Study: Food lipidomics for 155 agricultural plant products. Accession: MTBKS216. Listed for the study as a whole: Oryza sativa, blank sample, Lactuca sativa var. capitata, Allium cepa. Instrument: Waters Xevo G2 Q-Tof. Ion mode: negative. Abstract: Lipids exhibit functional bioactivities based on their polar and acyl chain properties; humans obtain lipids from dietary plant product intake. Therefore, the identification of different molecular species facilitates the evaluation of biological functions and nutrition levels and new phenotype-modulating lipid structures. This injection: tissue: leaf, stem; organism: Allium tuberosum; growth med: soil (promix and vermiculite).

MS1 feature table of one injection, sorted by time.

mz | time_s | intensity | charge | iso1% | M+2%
943.500 | 304 | 5.9e2 | - | - | -
926.619 | 304 | 5.5e2 | - | - | -
504.423 | 304 | 5.3e2 | - | - | -
875.603 | 304 | 3.7e2 | - | - | -
985.513 | 304 | 2.5e2 | - | - | -
1040.692 | 304 | 2.4e2 | - | - | -
805.572 | 304 | 2.2e2 | - | - | -
844.597 | 304 | 5.3e2 | - | - | -
672.485 | 304 | 2.2e2 | - | - | -
952.524 | 304 | 6.8e2 | - | - | -
1011.541 | 304 | 4.6e2 | - | - | -
791.643 | 304 | 3.8e2 | - | - | -
940.562 | 304 | 3.2e2 | - | - | -
996.540 | 304 | 2.8e2 | - | - | -
959.496 | 305 | 6.1e2 | 1 | 84 | -
1022.505 | 305 | 4.0e2 | - | - | -
1050.735 | 305 | 3.6e2 | - | - | -
857.625 | 305 | 3.5e2 | - | - | -
1014.519 | 305 | 3.2e2 | - | - | -
849.603 | 305 | 3.2e2 | - | - | -
124.052 | 305 | 2.3e2 | - | - | -
865.622 | 305 | 6.3e2 | - | - | -
830.613 | 305 | 5.1e2 | - | - | -
1024.494 | 305 | 3.9e2 | - | - | -
945.475 | 305 | 3.2e2 | - | - | -
766.616 | 305 | 5.3e2 | - | - | -
832.615 | 305 | 5.4e2 | - | - | -
824.553 | 305 | 4.3e2 | - | - | -
322.717 | 305 | 3.2e2 | - | - | -
941.557 | 305 | 3.1e2 | - | - | -
671.471 | 306 | 7.6e2 | - | - | -
765.601 | 306 | 4.0e2 | - | - | -
826.565 | 306 | 6.1e2 | 1 | 58 | -
812.630 | 306 | 4.4e2 | - | - | -
804.578 | 306 | 3.8e2 | 1 | 63 | -
987.508 | 306 | 3.7e2 | - | - | -
670.446 | 306 | 3.1e2 | - | - | -
485.285 | 306 | 3.0e2 | - | - | -
946.481 | 306 | 2.3e2 | - | - | -
1226.803 | 306 | 4.1e2 | - | - | -
